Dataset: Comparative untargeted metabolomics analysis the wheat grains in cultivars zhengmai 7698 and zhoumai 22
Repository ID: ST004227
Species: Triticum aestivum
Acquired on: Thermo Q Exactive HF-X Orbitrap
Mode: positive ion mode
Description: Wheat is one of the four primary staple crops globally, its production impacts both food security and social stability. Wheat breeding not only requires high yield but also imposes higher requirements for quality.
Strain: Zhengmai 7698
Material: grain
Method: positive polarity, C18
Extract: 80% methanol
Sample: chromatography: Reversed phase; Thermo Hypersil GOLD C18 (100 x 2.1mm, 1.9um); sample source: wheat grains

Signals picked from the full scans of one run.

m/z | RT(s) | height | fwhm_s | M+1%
570.5044 | 564 | 9.6e6 | 7 | -
196.2059 | 564 | 5.6e6 | 6 | -
143.1259 | 564 | 5.3e6 | 6 | -
126.0914 | 564 | 3.6e6 | 11 | -
238.2164 | 564 | 2.6e7 | 11 | 19
133.1012 | 564 | 2.4e7 | 12 | -
179.1430 | 564 | 1.3e7 | 12 | -
168.1383 | 564 | 1.3e7 | 10 | -
221.1900 | 564 | 1.2e7 | 11 | -
1279.9126 | 564 | 1.1e7 | 4 | 51
171.1573 | 564 | 5.8e6 | 12 | -
211.1888 | 564 | 5.6e6 | 12 | -
300.8491 | 564 | 5.6e6 | 12 | -
922.7277 | 564 | 5.5e6 | 8 | -
196.1697 | 564 | 2.6e7 | 11 | -
189.1638 | 564 | 2.6e7 | 11 | 18
318.2100 | 564 | 1.7e7 | 12 | -
432.2032 | 564 | 1.4e7 | 13 | -
137.0960 | 564 | 9.1e6 | 7 | -
301.9687 | 564 | 6.6e6 | 5 | -
205.1954 | 564 | 5.1e6 | 7 | -
491.2760 | 564 | 4.6e6 | 4 | -
934.5079 | 564 | 4.2e6 | 6 | -
280.3021 | 565 | 1.7e7 | 6 | -
380.1876 | 565 | 1.2e7 | 11 | -
157.1416 | 565 | 5.5e6 | 9 | -
176.1515 | 565 | 5.2e6 | 11 | -
208.1777 | 565 | 4.1e6 | 4 | -
226.2167 | 565 | 3.4e6 | 5 | -
339.2500 | 565 | 2.3e7 | 5 | 15
576.5065 | 565 | 1.4e7 | 18 | -
547.2345 | 565 | 4.0e6 | 6 | -
541.3343 | 566 | 8.7e6 | 4 | -
107.0857 | 566 | 7.7e6 | 10 | -
366.2089 | 566 | 6.2e6 | 5 | -
520.2643 | 566 | 4.3e6 | 5 | -
689.2260 | 566 | 3.9e6 | 4 | -
303.2221 | 566 | 9.0e6 | 8 | -
762.5912 | 566 | 8.8e6 | 18 | -
547.5194 | 567 | 1.3e7 | 4 | 43
350.2357 | 567 | 1.2e7 | 12 | -
616.5017 | 567 | 7.5e6 | 13 | -
941.5298 | 567 | 4.0e6 | 12 | -
348.2376 | 567 | 1.8e7 | 14 | -
302.2945 | 567 | 1.4e7 | 6 | -
621.2379 | 567 | 6.5e6 | 6 | -
479.2143 | 567 | 6.0e6 | 5 | -
433.2067 | 567 | 3.9e6 | 3 | -
802.0433 | 567 | 3.9e6 | 3 | 81
356.9092 | 567 | 3.8e6 | 12 | -
993.6478 | 567 | 3.3e6 | 9 | -
457.2323 | 568 | 1.2e7 | 6 | -
718.5307 | 568 | 1.0e7 | 21 | -
302.2831 | 568 | 2.2e7 | 3 | -
302.2011 | 568 | 1.7e7 | 3 | -
302.3372 | 568 | 1.6e7 | 6 | -
267.1563 | 568 | 6.2e6 | 27 | -
251.2366 | 568 | 5.4e6 | 5 | -
424.8962 | 568 | 4.2e6 | 13 | -
256.0788 | 568 | 4.0e6 | 13 | -
551.8976 | 568 | 3.5e6 | 4 | -
302.1785 | 568 | 8.7e6 | 2 | -
302.3055 | 568 | 7.7e6 | 4 | -
469.3652 | 568 | 7.1e6 | 10 | -
303.2806 | 568 | 5.8e6 | 4 | -
577.5114 | 568 | 3.3e6 | 13 | -
433.3439 | 569 | 7.5e6 | 24 | 26
1013.6007 | 569 | 5.5e6 | 9 | -
476.3751 | 569 | 3.2e6 | 3 | 79
782.6528 | 569 | 9.1e6 | 36 | -
482.3235 | 569 | 3.5e6 | 3 | -
499.1280 | 570 | 1.1e7 | 5 | 43
351.2205 | 570 | 1.0e7 | 5 | -
336.7466 | 570 | 9.2e6 | 4 | 45
449.3025 | 570 | 5.6e6 | 5 | -
411.7679 | 570 | 5.3e6 | 11 | -
504.3058 | 570 | 4.1e6 | 6 | -
393.2298 | 570 | 3.4e6 | 3 | -
317.2060 | 570 | 1.3e7 | 5 | -
319.1944 | 570 | 8.5e6 | 5 | 23
374.2571 | 570 | 6.2e6 | 3 | 50
423.2585 | 570 | 6.0e6 | 5 | -
295.2244 | 570 | 4.9e6 | 5 | -
596.4344 | 570 | 4.3e6 | 3 | -
467.3493 | 570 | 3.7e6 | 9 | -
529.2058 | 570 | 3.3e6 | 5 | -
445.2533 | 571 | 2.5e7 | 5 | 24
739.5072 | 571 | 2.3e7 | 16 | 36
391.1830 | 571 | 1.4e7 | 5 | 22
459.1704 | 571 | 1.2e7 | 5 | 25
372.3103 | 571 | 1.1e7 | 5 | 28
465.3335 | 571 | 1.1e7 | 8 | 28
279.2319 | 571 | 1.1e7 | 5 | -
760.4864 | 571 | 1.1e7 | 14 | -
378.3329 | 571 | 8.8e6 | 6 | -
671.4549 | 571 | 5.8e6 | 3 | -
677.4721 | 571 | 5.4e6 | 3 | -
367.2839 | 571 | 5.4e6 | 5 | -
349.2825 | 571 | 5.0e6 | 4 | -
301.0749 | 571 | 5.0e6 | 14 | -
443.3511 | 571 | 4.6e6 | 7 | -
399.2478 | 571 | 4.2e6 | 5 | -
447.3829 | 571 | 4.0e6 | 7 | -
804.4621 | 571 | 3.9e6 | 8 | -
507.2238 | 571 | 3.6e6 | 5 | -
587.5481 | 571 | 3.3e6 | 9 | -
470.3682 | 571 | 3.3e6 | 7 | -
655.4902 | 571 | 2.4e7 | 9 | 43
317.1787 | 571 | 2.3e7 | 5 | 19
780.5502 | 571 | 2.0e7 | 11 | 47
301.2137 | 571 | 1.8e7 | 5 | -
586.4156 | 571 | 1.5e7 | 10 | 22
474.3784 | 571 | 7.3e6 | 6 | -
767.5395 | 571 | 5.8e6 | 8 | -
349.2051 | 571 | 5.6e6 | 4 | -
393.2411 | 571 | 5.4e6 | 5 | -
806.0585 | 571 | 5.3e6 | 11 | -
1104.7570 | 571 | 4.8e6 | 5 | 95
331.2148 | 571 | 4.7e6 | 5 | -
804.6389 | 571 | 4.7e6 | 8 | -
783.6571 | 571 | 4.2e6 | 7 | -
587.8998 | 571 | 4.1e6 | 5 | 78
385.1655 | 571 | 3.9e6 | 5 | -
463.3179 | 571 | 3.8e6 | 8 | -
521.1405 | 571 | 3.6e6 | 4 | -
118.9791 | 572 | 5.2e6 | 13 | -
273.1796 | 572 | 4.2e6 | 5 | -
469.3286 | 572 | 3.6e6 | 10 | -
157.0834 | 572 | 3.4e6 | 11 | -
613.4068 | 573 | 5.9e6 | 6 | -
135.0326 | 573 | 5.7e6 | 12 | -
197.0785 | 573 | 5.4e6 | 14 | -
311.2191 | 573 | 5.2e6 | 13 | -
215.1253 | 573 | 4.2e6 | 9 | -
597.4120 | 573 | 1.2e7 | 8 | 41
151.0051 | 573 | 4.5e6 | 8 | -
427.3158 | 573 | 4.2e6 | 8 | -
782.6767 | 573 | 3.5e6 | 5 | -
502.2900 | 574 | 2.4e7 | 5 | 28
322.2713 | 574 | 1.5e7 | 5 | 20
405.3336 | 574 | 1.3e7 | 6 | -
809.5764 | 574 | 6.4e6 | 11 | -
746.4806 | 574 | 5.7e6 | 9 | -
820.5234 | 574 | 5.7e6 | 7 | -
300.2897 | 574 | 4.3e6 | 5 | -
761.4891 | 574 | 4.3e6 | 16 | -
133.0024 | 574 | 4.1e6 | 10 | -
689.4950 | 574 | 3.5e6 | 5 | -
480.3080 | 574 | 1.9e7 | 5 | 23
133.0345 | 574 | 1.2e7 | 13 | -
524.2719 | 574 | 6.7e6 | 5 | -
963.7169 | 574 | 4.4e6 | 5 | -
629.4746 | 574 | 3.9e6 | 13 | 60
498.9008 | 574 | 3.4e6 | 14 | -
181.0383 | 575 | 8.2e6 | 11 | -
167.0227 | 575 | 5.3e6 | 9 | -
294.9389 | 575 | 4.0e6 | 11 | -
282.2791 | 575 | 3.2e6 | 10 | -
490.2865 | 575 | 2.1e7 | 8 | -
766.5351 | 575 | 1.0e7 | 9 | -
612.3247 | 575 | 6.3e6 | 4 | -
979.5742 | 575 | 5.4e6 | 7 | 63
107.2873 | 575 | 3.6e6 | 18 | -
783.4863 | 575 | 3.4e6 | 6 | -
865.5304 | 575 | 3.3e6 | 3 | -
280.6547 | 575 | 3.2e6 | 4 | -
796.5459 | 576 | 2.1e7 | 6 | 46
104.1072 | 576 | 1.4e7 | 2 | -
259.2452 | 576 | 8.0e6 | 28 | -
107.1781 | 576 | 7.6e6 | 8 | -
967.6120 | 576 | 7.2e6 | 8 | -
963.4848 | 576 | 4.8e6 | 6 | 52
419.3128 | 576 | 4.8e6 | 4 | -
103.0069 | 576 | 4.0e6 | 16 | -
485.2635 | 576 | 3.7e6 | 4 | -
654.2962 | 577 | 1.9e7 | 6 | 26
1299.8834 | 577 | 8.1e6 | 3 | 92
507.2693 | 577 | 5.9e6 | 6 | -
339.2893 | 577 | 4.9e6 | 10 | -
661.4350 | 577 | 4.4e6 | 3 | 105
812.5409 | 577 | 4.0e6 | 6 | 52
1025.5719 | 577 | 3.5e6 | 8 | -
184.0734 | 577 | 2.6e7 | 34 | -
267.6468 | 577 | 2.4e7 | 4 | 35
1013.6530 | 577 | 1.8e7 | 3 | 56
276.6519 | 577 | 1.3e7 | 4 | -
722.2835 | 577 | 1.3e7 | 8 | 30
1458.9312 | 577 | 1.2e7 | 3 | 73
602.2734 | 577 | 1.1e7 | 7 | 34
534.2952 | 577 | 1.0e7 | 4 | 28
283.6602 | 577 | 9.2e6 | 3 | -
1081.6407 | 577 | 7.1e6 | 3 | -
529.2509 | 577 | 6.2e6 | 5 | -
421.3283 | 577 | 5.6e6 | 5 | -
437.2042 | 577 | 5.6e6 | 7 | -
858.2580 | 577 | 5.0e6 | 9 | -
658.4272 | 577 | 4.9e6 | 5 | 87
1255.9161 | 577 | 3.9e6 | 6 | 106
124.9998 | 577 | 3.9e6 | 11 | -
580.2915 | 578 | 2.5e7 | 5 | 32
